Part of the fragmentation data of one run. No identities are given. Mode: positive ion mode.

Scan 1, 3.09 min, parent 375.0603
  51.9772,9
  162.0862,8
  165.0858,5
  196.9398,8
  199.9255,7
  204.9345,11
  212.0987,7
  214.1150,8
  228.9867,7
  241.0064,100
  242.0054,21
  242.9101,10
  243.0048,52
  243.0807,9
  244.0118,6
  252.8645,7
  258.9165,12
  259.1183,9
  277.1257,11
  285.0317,10
  295.0266,4
  309.1246,6
  315.0240,7
  338.9340,5
  339.0256,9
  349.2113,8
  358.8838,11
  373.0424,5

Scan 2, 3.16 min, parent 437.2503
  71.0749,70
  120.0761,89
  154.0487,54
  169.0629,81
  171.1498,97
  181.1224,59
  188.9211,56
  190.0004,90
  207.9745,71
  214.9706,66
  234.0714,57
  237.9544,76
  248.0778,51
  267.9384,60
  269.8541,86
  291.1733,79
  294.9415,56
  295.1876,54
  320.8656,50
  329.3883,100
  341.0555,83
  349.0964,51
  356.9114,73
  360.9193,41
  375.1215,53
  376.7615,64
  416.1832,66
  421.2044,51

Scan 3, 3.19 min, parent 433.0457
  144.9705,13
  148.0781,13
  149.0775,12
  210.1037,13
  212.9683,13
  214.0861,14
  215.9743,13
  216.8819,20
  224.9393,14
  224.9989,13
  226.9905,63
  228.0002,18
  228.9900,100
  229.9894,15
  250.9695,13
  256.9829,12
  261.9100,17
  267.9383,11
  277.9698,16
  292.8941,14
  292.9316,14
  301.8998,12
  304.9609,12
  306.8964,15
  313.1021,14
  363.2747,15
  408.9914,16
  415.0170,14

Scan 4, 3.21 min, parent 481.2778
  176.9916,61
  206.1699,23
  233.9492,56
  239.0882,59
  250.9344,46
  252.1370,49
  260.9676,60
  263.1027,83
  285.9664,41
  292.8937,61
  295.1118,69
  297.9323,60
  299.9178,64
  307.2552,84
  318.8788,77
  329.8972,77
  350.4022,100
  387.1340,79
  393.4089,56
  418.1010,71
  425.0559,56
  434.8485,46
  454.0809,61
  479.2118,41
  479.3207,49

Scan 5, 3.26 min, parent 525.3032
  110.0680,54
  146.9612,49
  175.1036,78
  223.0892,52
  259.0253,58
  267.0851,53
  279.2684,21
  294.0393,36
  295.1051,28
  313.1898,34
  333.0569,78
  337.0934,48
  342.9099,45
  349.3376,73
  358.8912,100
  367.3864,48
  372.8463,59
  377.8666,66
  380.2302,69
  387.1106,75
  389.9861,71
  407.9411,55
  424.7852,51
  458.8560,46

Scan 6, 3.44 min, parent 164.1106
  97.9936,12
  100.9669,16
  103.0550,99
  104.0050,9
  105.0698,100
  106.0698,11
  106.9235,8
  107.0696,23
  114.9461,17
  115.9575,23
  116.0476,19
  120.9433,17
  121.0900,11
  133.9752,17
  134.0927,18
  154.8994,10

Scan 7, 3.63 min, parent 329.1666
  97.9858,75
  110.0953,88
  113.0593,66
  131.0749,85
  153.0228,78
  155.0358,92
  163.9296,57
  170.9910,74
  195.0652,78
  198.9058,58
  201.0952,75
  205.0828,69
  210.9296,92
  216.9141,55
  227.0604,62
  229.0923,62
  232.9278,57
  234.9277,72
  237.9174,95
  238.8946,86
  243.1195,100
  244.1246,63
  244.7376,55
  254.9006,72
  262.0549,100
  272.0292,60
  282.0661,78
  301.9136,63

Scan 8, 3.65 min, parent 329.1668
  50.0613,47
  117.9959,45
  135.0439,57
  146.9854,49
  150.0998,52
  155.0704,63
  169.0524,59
  169.0809,53
  170.9623,61
  177.9516,100
  193.9849,67
  198.9054,25
  211.9568,87
  214.9605,64
  215.1356,58
  216.8759,48
  223.0864,59
  227.0604,41
  237.0616,51
  243.1142,59
  244.9181,67
  262.9674,63
  263.1029,59
  297.8879,46
  299.1843,43

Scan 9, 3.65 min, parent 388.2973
  108.0914,56
  112.1121,44
  125.1197,100
  133.0990,42
  138.1280,50
  146.1108,44
  154.0486,44
  164.1396,43
  175.0695,43
  178.1534,56
  178.9059,52
  183.0666,50
  193.0879,43
  205.0713,44
  207.0941,44
  209.1124,69
  211.0306,43
  231.8871,50
  242.2035,50
  271.0551,46
  287.0008,63
  302.8756,41
  323.8919,54
  327.2784,42
  342.2802,44
  344.2925,42
  345.2950,99
  370.2752,69

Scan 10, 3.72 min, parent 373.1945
  123.0337,35
  128.0484,40
  145.0155,47
  163.0211,30
  166.1590,27
  167.0350,40
  172.8776,23
  183.0343,28
  195.0703,34
  208.0059,42
  210.0892,34
  260.8802,27
  262.7383,13
  279.1555,34
  280.9240,46
  287.1450,100
  288.1459,39
  289.0274,34
  316.9098,48
  317.1330,40
  326.1129,28
  333.0826,41
  340.8972,31
  345.1620,34
  353.8534,38
  355.8591,17
  356.2196,32

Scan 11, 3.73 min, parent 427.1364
  149.0362,14
  151.0791,14
  159.0812,12
  160.0868,13
  179.9056,17
  181.1142,13
  187.1071,15
  188.1146,100
  189.1229,40
  190.1268,12
  197.9214,15
  223.0894,12
  227.0215,12
  229.0621,12
  275.9625,11
  285.0688,12
  288.9157,14
  308.0584,16
  318.3889,12
  331.1530,13
  333.1775,12
  346.1462,14
  373.8349,11
  412.0882,14
  414.0865,12
  415.1117,14
  423.7608,12
  425.2123,12

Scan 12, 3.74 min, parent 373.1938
  119.0858,42
  133.9522,65
  137.0565,75
  140.9184,42
  158.9256,64
  188.9127,51
  195.9023,51
  201.0471,56
  203.1067,42
  217.9118,47
  219.9200,46
  224.9451,71
  241.9217,66
  242.0765,43
  252.8837,37
  253.9291,100
  254.9355,62
  255.9183,45
  258.1582,56
  276.8758,57
  280.0940,35
  287.1522,47
  290.8947,40
  292.9008,40
  294.9241,49
  303.1770,63
  324.0854,54
  369.9853,38

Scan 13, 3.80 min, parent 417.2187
  172.9431,42
  188.9182,31
  197.9551,41
  202.2143,27
  212.0931,46
  222.8933,37
  235.9232,41
  253.0610,53
  258.9167,30
  271.2158,26
  274.9156,31
  280.0541,29
  281.8856,46
  282.9291,20
  314.8336,22
  331.1605,100
  360.1823,38
  364.9571,43
  398.2043,29

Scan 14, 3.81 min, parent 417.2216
  167.0271,47
  168.9902,24
  185.8884,58
  188.9180,33
  194.9756,78
  211.0565,37
  224.8839,53
  229.1161,61
  232.9306,31
  239.1651,35
  246.9278,34
  251.0890,53
  258.9324,47
  262.9543,60
  274.1634,57
  277.8301,38
  297.0227,63
  304.0507,64
  305.1552,29
  312.9151,40
  315.0769,56
  331.1703,100
  340.9447,35
  346.1718,48
  351.9090,47
  372.2432,33
  402.1373,35
  414.3048,31

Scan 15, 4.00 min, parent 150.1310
  91.0545,5
  94.9755,3
  103.0534,5
  105.0544,5
  107.0709,9
  108.0790,5
  111.9805,3
  116.9261,4
  118.0651,8
  120.0813,13
  121.0866,4
  121.1580,5
  122.0952,4
  132.0816,6
  134.0953,46
  134.9468,2
  135.0093,5
  135.1035,100
  136.1070,3
  137.1101,4
  150.1304,16

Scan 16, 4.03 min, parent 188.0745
  100.9591,16
  103.9565,13
  115.0526,100
  116.0541,13
  117.0532,14
  118.0652,26
  119.0577,11
  128.9645,12
  134.0952,26
  140.1423,16
  140.9988,11
  141.0508,14
  142.0646,41
  143.0749,14
  149.1178,14
  156.0038,11
  170.0572,35
  172.0571,12

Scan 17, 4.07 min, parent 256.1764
  141.0678,3
  151.0552,3
  152.0601,28
  153.0630,4
  165.0685,35
  166.0752,13
  167.0830,100
  168.0867,18

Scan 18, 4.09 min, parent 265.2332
  95.0859,12
  98.0969,19
  105.0650,11
  106.0751,13
  107.0869,21
  110.0962,11
  127.0967,100
  128.1014,12
  128.1406,20
  133.0966,11
  135.1154,23
  142.1591,11
  146.1323,12
  154.1225,13
  168.1684,11
  176.1321,11
  183.1484,30
  184.1423,15
  191.1661,14
  197.1629,35
  198.1683,25
  200.0125,15
  202.1633,11
  214.1585,21
  225.1717,11
  239.1742,26
  249.1940,13
  265.2310,11

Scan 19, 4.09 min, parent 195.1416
  94.9676,7
  110.0074,7
  116.9475,8
  118.9771,8
  121.0986,8
  124.0311,8
  131.0632,11
  132.0666,100
  133.0682,8
  133.9659,7
  134.9166,6
  134.9998,6
  136.0749,6
  138.0296,8
  139.9677,6
  144.9534,7
  145.0157,7
  145.0728,36
  146.0826,20
  151.0496,8
  154.9538,6
  157.8933,6
  158.9128,6
  159.0925,13
  173.1016,7
  179.0388,6
  187.1170,11
  188.9206,6

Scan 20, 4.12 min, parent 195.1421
  91.9187,5
  95.0881,13
  109.0308,17
  110.0201,7
  112.9980,22
  119.0686,13
  122.0183,17
  131.0567,10
  132.0664,100
  133.0693,13
  136.9355,18
  145.0752,79
  146.0822,45
  149.0929,18
  151.1331,15
  151.9293,12
  159.0890,28
  160.0819,11
  166.0642,18
  172.1276,10
  173.0139,11
  174.9828,11
  176.9549,14
  187.1172,13
  188.9730,16

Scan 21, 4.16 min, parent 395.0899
  86.8987,7
  107.9550,8
  118.0660,14
  119.0729,9
  121.0628,11
  122.0710,6
  123.1177,6
  130.0398,7
  130.0664,12
  131.0714,40
  132.0771,7
  133.0670,7
  135.0808,10
  147.0662,34
  160.0736,19
  162.0892,100
  163.0932,13
  165.0826,7
  199.9456,6
  209.0291,6
  227.9826,12
  240.0312,6
  247.1416,8
  249.8547,6
  330.8383,7
  331.1895,8
  347.2100,8
  393.2184,11

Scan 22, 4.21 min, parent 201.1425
  99.9876,9
  101.9515,12
  105.0714,11
  114.9558,14
  129.9586,10
  131.0704,9
  132.0678,61
  133.0748,10
  133.1001,17
  137.1219,10
  137.9702,11
  141.0709,10
  145.0750,53
  156.0636,11
  157.0753,38
  158.0823,17
  158.9695,14
  159.0924,24
  160.9923,12
  169.0773,10
  171.0906,100
  172.0957,43
  173.0977,10
  173.1213,10
  185.0486,11
  185.1042,26
  185.1326,11
  187.1215,20

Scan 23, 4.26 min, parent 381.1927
  97.0766,43
  112.0225,11
  131.0529,16
  133.0599,10
  135.0415,21
  137.0261,10
  145.0657,11
  149.0584,18
  151.0937,11
  173.0620,14
  177.9089,12
  178.0854,23
  179.0921,11
  190.0851,11
  195.0951,12
  202.0844,14
  204.0976,12
  232.1168,16
  233.1260,100
  234.1258,10
  235.1349,13
  245.1268,84
  246.1304,31
  253.0670,11
  256.9539,13
  321.2002,11
  379.2833,25
  381.1870,22

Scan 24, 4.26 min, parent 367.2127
  97.0749,20
  115.0229,6
  116.0625,6
  121.0638,21
  131.0497,6
  147.0760,10
  149.0585,16
  149.0982,7
  164.1048,60
  176.1084,6
  178.9910,5
  190.1213,23
  191.1210,5
  202.0880,7
  202.1151,5
  202.8939,5
  204.1210,8
  218.1402,6
  219.1464,100
  220.1493,45
  224.9360,5
  244.1234,6
  246.1333,12
  247.1405,6
  252.0770,6
  265.0659,5
  283.1229,6
  351.1627,7

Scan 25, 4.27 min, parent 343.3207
  98.0968,61
  105.0666,100
  106.0752,46
  107.0861,50
  108.0789,37
  110.0997,40
  112.1131,43
  117.0638,45
  121.0964,43
  129.0660,48
  130.0673,40
  133.1127,38
  143.0858,43
  146.1011,44
  150.1289,43
  151.1304,47
  157.0967,46
  159.1137,46
  161.1308,43
  164.1418,43
  166.9397,35
  167.0657,38
  188.1501,40
  190.1373,40
  286.2496,45
  314.2728,38
  315.2791,53
  341.2964,36

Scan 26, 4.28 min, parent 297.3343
  91.0584,8
  95.9907,7
  97.0994,11
  109.1033,9
  121.9634,6
  137.0264,9
  137.0893,7
  137.9646,7
  164.8842,7
  168.9854,7
  186.9187,6
  199.0573,7
  232.9281,7
  238.2513,100
  239.2558,35
  240.2691,7
  242.0583,8
  252.2664,40
  252.3179,6
  253.2640,8
  254.2821,7
  269.2936,63
  270.2920,13
  272.9626,6
  279.0462,8
  280.3002,6
  281.2979,7
  295.3073,19

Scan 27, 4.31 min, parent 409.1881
  149.0577,15
  150.0707,6
  165.0528,7
  172.0728,6
  174.0509,12
  175.0576,10
  176.0681,37
  177.0734,6
  179.0674,26
  187.0601,7
  188.0658,18
  200.0683,7
  203.0842,9
  204.0652,10
  206.0808,15
  208.1152,6
  218.0786,10
  229.0973,23
  230.1032,59
  231.1099,100
  232.1130,23
  244.1218,12
  260.1107,19
  260.1417,6
  261.1214,55
  262.1241,12
  271.8357,6
  407.1628,11

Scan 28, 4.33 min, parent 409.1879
  109.0682,16
  111.0831,14
  162.9271,20
  165.0565,14
  166.0590,15
  173.0583,14
  176.0694,21
  179.0662,61
  180.0685,16
  188.0701,20
  188.9100,15
  192.1047,15
  206.0762,28
  221.0756,16
  230.1028,42
  231.1100,57
  232.1113,23
  241.0496,16
  244.1199,16
  250.1157,15
  260.1146,15
  261.1251,100
  262.1219,42
  263.1400,32
  281.1876,18
  337.1485,15
  350.1903,17
  407.2071,15

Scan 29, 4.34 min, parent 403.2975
  95.0822,67
  105.0713,49
  159.0837,72
  171.9421,60
  179.0817,67
  180.0097,49
  187.1089,71
  202.9763,88
  207.1428,81
  239.9570,65
  248.1336,31
  248.9085,91
  249.0310,67
  260.1254,47
  266.0943,47
  267.8828,89
  276.9420,100
  284.1824,59
  287.9997,43
  298.0976,55
  310.1333,65
  341.0111,57
  343.1793,44
  388.2944,65
  401.2881,57

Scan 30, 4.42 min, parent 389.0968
  121.0640,48
  122.0677,2
  123.0868,3
  130.0607,3
  135.0822,5
  136.0928,3
  143.0723,47
  144.0778,8
  150.0896,12
  151.0923,4
  160.0742,3
  162.0900,7
  163.0949,9
  185.0945,3
  195.0954,2
  221.9889,100
  222.9926,14
  223.8660,2
  223.9877,98
  224.9912,8
  233.9678,3
  233.9947,4
  235.9923,5
  249.1128,2
  250.0043,3
  275.1246,2
  277.8968,2
  294.1353,3

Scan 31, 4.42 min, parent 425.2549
  105.0673,10
  179.0764,15
  191.0786,24
  197.0042,11
  203.0775,16
  213.1291,10
  216.8995,10
  229.0964,28
  231.0636,12
  241.0928,18
  242.1107,14
  246.1313,9
  265.9516,11
  281.1333,11
  282.1396,11
  283.1428,100
  284.1431,20
  302.9485,10
  311.1710,17
  314.2124,10
  319.1992,10
  323.1833,12
  326.1526,12
  341.1862,43
  379.2378,9
  406.9574,9
  408.2432,11
  423.1139,11

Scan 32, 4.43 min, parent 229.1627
  102.9625,69
  113.0191,73
  117.9982,68
  142.0571,97
  142.9646,63
  147.0917,97
  149.0824,73
  151.0792,92
  152.0912,93
  160.9871,89
  162.9221,80
  168.0629,63
  168.0913,81
  175.1486,90
  185.1216,73
  186.1276,68
  189.0469,90
  197.1076,89
  198.1064,85
  200.1312,100
  207.0255,69
  208.1007,72
  208.1451,69
  209.1044,77
  217.1537,70
  218.9237,85
  222.1868,66
  224.1996,78

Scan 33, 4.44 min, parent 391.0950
  101.9634,7
  103.0555,8
  118.0653,9
  121.0632,45
  121.0990,7
  130.0608,8
  135.0781,15
  142.0643,7
  143.0708,26
  144.0678,9
  150.0884,23
  160.0720,7
  162.0911,26
  194.0130,8
  210.9847,8
  221.8667,7
  221.9898,97
  222.9951,10
  223.9876,100
  224.9885,12
  236.9946,8
  248.9089,8
  250.9036,7
  252.0081,14
  252.8651,7
  274.1179,7
  285.8662,9
  354.0449,8

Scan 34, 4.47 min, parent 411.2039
  121.0616,13
  135.0393,26
  168.0963,16
  169.0835,13
  173.0556,16
  179.0741,38
  180.0738,15
  189.0358,14
  189.0769,13
  191.0634,15
  191.0881,13
  204.0950,15
  215.0830,14
  218.1322,13
  231.1058,13
  232.1034,13
  233.1245,94
  233.9342,13
  234.1293,26
  245.1362,18
  264.1435,19
  271.1632,15
  275.1363,100
  276.1500,24
  281.1742,17
  341.2169,15
  351.1729,14
  368.1430,14

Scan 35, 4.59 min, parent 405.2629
  119.0469,3
  137.0450,3
  145.1012,3
  151.0695,4
  162.9349,3
  173.0558,3
  179.0713,3
  189.1209,3
  202.1410,4
  212.2383,3
  214.1186,100
  215.1218,20
  215.9774,3
  216.1200,3
  222.0979,3
  224.9604,2
  225.9704,4
  232.1286,16
  233.1438,3
  237.0528,2
  259.1316,3
  271.0882,3
  297.2224,3
  302.1595,3
  314.2197,3
  335.1967,3
  337.1562,3
  386.2974,3

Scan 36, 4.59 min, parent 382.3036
  100.0763,7
  119.0485,47
  120.0544,7
  149.0558,7
  169.0966,10
  171.1187,7
  191.0609,6
  192.1370,100
  193.1382,22
  194.1286,7
  202.1183,7
  206.0818,6
  211.9861,7
  214.1281,6
  237.0926,6
  241.1055,5
  245.0711,6
  250.0902,9
  257.0948,6
  268.1178,8
  286.1152,10
  294.9416,7
  316.0887,5
  318.1514,6
  322.2576,7
  323.0548,6
  331.2150,7
  380.2154,6

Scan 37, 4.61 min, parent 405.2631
  101.9473,12
  107.9653,8
  130.0789,11
  135.1204,8
  149.1335,11
  180.9215,9
  181.0795,9
  214.1171,100
  215.1241,20
  232.1358,11
  232.1631,9
  233.0768,10
  240.2501,11
  246.1033,8
  252.0459,12
  257.0883,11
  266.9197,9
  268.1013,10
  273.1005,9
  274.8959,9
  282.9125,8
  291.8971,9
  298.1012,12
  312.2189,8
  322.8972,8
  337.1414,10
  371.8714,9
  403.2443,8

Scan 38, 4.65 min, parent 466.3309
  105.0698,16
  114.0517,12
  157.0993,12
  158.0781,31
  195.1203,12
  197.1266,14
  199.1461,21
  209.1311,36
  210.1417,13
  211.1478,21
  212.1266,13
  213.1634,25
  223.1442,14
  225.1620,16
  227.1376,46
  227.1764,18
  228.1473,18
  229.1588,17
  231.1716,15
  294.2307,13
  295.2381,19
  319.2401,45
  320.2496,13
  337.2499,100
  338.2555,33
  412.2830,90
  413.2869,24
  414.2916,13

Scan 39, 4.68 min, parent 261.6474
  121.0988,70
  141.1476,64
  152.0665,80
  160.1246,65
  161.1209,74
  167.0812,65
  168.0293,74
  175.0379,64
  179.0870,100
  183.0854,73
  192.0743,63
  197.1047,64
  201.1120,89
  202.1435,88
  208.9800,67
  213.1377,73
  216.1380,69
  221.1081,69
  223.0983,64
  232.1447,79
  235.0588,68
  248.2966,74

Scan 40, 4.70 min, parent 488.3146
  111.8731,29
  122.1017,25
  133.0990,24
  160.9845,29
  161.0930,21
  195.0952,22
  219.1739,23
  243.1770,21
  273.0804,23
  274.9154,22
  291.0474,27
  298.9812,23
  302.0483,26
  305.1797,25
  306.0635,20
  335.1524,27
  359.2233,22
  363.3807,24
  363.6881,32
  413.2660,97
  414.2642,36
  415.2738,23
  419.2008,31
  422.1889,25
  427.9004,29
  434.9816,21
  470.2876,100
  471.2910,32

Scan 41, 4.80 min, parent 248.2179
  95.0864,8
  96.0572,8
  103.0557,8
  105.0675,8
  107.0865,10
  119.0860,8
  122.0889,8
  139.0211,9
  147.1148,14
  149.0575,21
  149.1157,8
  150.1265,13
  156.1061,9
  162.1284,8
  164.1423,16
  165.1491,15
  172.1149,8
  176.1116,8
  176.1382,13
  190.1328,100
  191.1397,25
  192.1439,8
  203.0450,8
  203.0847,8
  204.1513,8
  206.1894,52
  231.1849,8
  233.1857,14

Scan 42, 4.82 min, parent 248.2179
  95.0707,12
  96.0629,18
  105.0674,13
  107.0807,17
  108.0812,12
  114.9143,13
  115.9599,13
  119.0865,15
  120.0740,18
  122.1217,18
  129.0708,14
  134.0940,12
  136.0822,13
  147.1159,29
  148.0903,12
  155.0855,16
  163.0442,14
  164.0419,14
  164.1447,24
  178.9967,14
  189.1401,13
  190.1320,100
  191.1368,38
  199.0404,15
  204.1436,12
  206.1913,18
  207.1952,28
  231.1858,19

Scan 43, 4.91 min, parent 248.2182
  94.0682,5
  94.0817,5
  96.0804,4
  105.0699,14
  106.0037,5
  107.0829,7
  107.0996,4
  109.0953,4
  119.0855,7
  125.0910,4
  131.0870,4
  132.0817,4
  133.0991,31
  134.1006,9
  136.9891,4
  148.1137,9
  149.1200,7
  150.1243,16
  160.1223,5
  163.1052,4
  164.1439,23
  165.1413,4
  184.9512,5
  186.9323,5
  189.1621,7
  190.1333,5
  206.1892,100
  207.1891,20

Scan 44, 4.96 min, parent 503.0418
  130.0609,16
  131.0722,16
  170.0843,19
  172.0972,28
  173.0822,14
  173.1097,24
  191.0088,12
  209.9751,22
  211.9852,19
  213.1004,15
  227.1449,12
  249.0053,19
  251.0166,68
  253.0146,100
  256.8970,12
  265.0440,12
  290.1558,13
  302.1667,13
  318.8976,16
  334.3813,13
  367.0405,16
  367.1968,16
  398.2528,15
  426.9340,13
  427.9550,17
  428.9198,34
  457.2389,14
  499.7797,15

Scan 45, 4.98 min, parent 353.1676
  105.0732,35
  109.0307,40
  112.9576,42
  114.0623,44
  115.0058,49
  131.0827,46
  148.0246,46
  161.0929,30
  169.1014,42
  171.0063,41
  171.1209,40
  179.0762,44
  182.9452,35
  189.0466,48
  207.0939,29
  209.0835,43
  221.1195,43
  223.0119,47
  224.9061,33
  246.9341,43
  267.1208,100
  270.9106,43
  275.0637,35
  288.1143,42
  292.8937,40
  295.9638,33
  327.2997,44
  334.3111,30

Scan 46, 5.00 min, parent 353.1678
  92.0617,68
  95.0879,89
  105.0691,55
  107.0428,67
  119.0841,72
  133.1035,62
  161.0096,47
  164.9910,73
  165.1291,45
  177.0869,57
  178.8911,51
  186.1245,69
  214.9544,73
  220.9333,64
  241.1080,48
  251.1614,58
  252.9182,53
  253.0954,57
  260.9346,57
  267.1076,100
  279.0403,67
  285.1054,55
  285.1962,48
  297.3657,86
  302.8441,61
  325.1715,52
  333.1730,47
  334.3169,81

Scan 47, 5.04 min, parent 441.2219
  111.9637,77
  116.0755,86
  117.0704,85
  140.9539,71
  158.1063,63
  174.0651,62
  183.0559,88
  184.9456,70
  188.9183,60
  217.0344,52
  226.9646,82
  229.9939,100
  236.0669,63
  247.0939,85
  256.1891,53
  259.1378,62
  259.9041,67
  266.9521,70
  290.1316,66
  295.3106,63
  331.9686,73
  354.8651,75
  355.1852,88
  357.1796,84
  358.1908,78
  393.1991,75
  393.3148,60
  411.1859,82

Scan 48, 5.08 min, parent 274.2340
  97.0640,38
  109.0806,35
  111.9131,36
  114.1261,26
  114.9141,30
  129.0674,35
  146.0915,42
  150.1168,28
  158.9255,34
  169.9930,40
  174.1012,92
  175.1100,43
  176.1138,27
  185.0970,36
  188.1229,25
  189.1203,81
  190.1395,36
  194.9312,37
  204.1517,29
  205.0484,33
  215.1501,27
  216.1145,41
  223.0833,26
  232.1766,100
  233.1889,32
  239.1098,28
  241.0804,26
  256.2621,33

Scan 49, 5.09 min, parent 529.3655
  113.0952,57
  140.1397,63
  170.0734,71
  175.9580,61
  187.1469,68
  193.0906,81
  214.9108,72
  242.0671,60
  245.1735,85
  256.9508,81
  262.9285,59
  277.1837,57
  295.1462,61
  302.1382,63
  315.1936,81
  321.6833,100
  330.2119,69
  340.3020,77
  341.2057,57
  361.2365,72
  400.8654,68
  428.9466,81
  464.1749,64
  469.2397,71
  471.7953,63
  494.3384,73
  527.1956,61
  527.3281,59

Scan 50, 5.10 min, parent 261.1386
  101.9473,16
  115.0508,18
  117.0855,29
  133.1014,21
  137.0682,23
  138.1281,18
  144.0207,23
  145.0735,17
  149.1189,19
  150.1001,29
  154.9962,23
  157.0296,25
  161.1322,23
  162.1001,24
  187.0655,24
  188.0221,28
  188.9237,23
  190.1319,100
  191.0414,24
  191.1385,21
  192.0358,24
  192.1461,24
  196.9148,28
  203.0104,26
  208.9226,23
  213.0391,33
  218.1850,25
  220.1997,22

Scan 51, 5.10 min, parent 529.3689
  140.1446,94
  158.9633,95
  214.1181,97
  214.9577,83
  217.8590,67
  229.1496,86
  230.9305,75
  231.1332,75
  245.1051,98
  261.1472,71
  262.2322,68
  296.2313,63
  302.0831,68
  319.0072,100
  320.1564,75
  322.8793,87
  327.1741,87
  333.1372,70
  340.8643,62
  395.1443,83
  419.1889,70
  444.8036,63
  468.9642,79
  482.3807,60
  484.3672,100
  509.3185,67
  526.3784,73
  527.2198,98

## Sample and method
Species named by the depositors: Scleractinia
Mass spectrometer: maXis
Preparation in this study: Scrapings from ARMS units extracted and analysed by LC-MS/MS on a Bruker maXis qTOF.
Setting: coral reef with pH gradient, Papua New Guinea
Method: maXis qTOF LC-MS
Material: ARMS unit scrapings
Title: Papua New Guinea pH gradient ARMS
Accession: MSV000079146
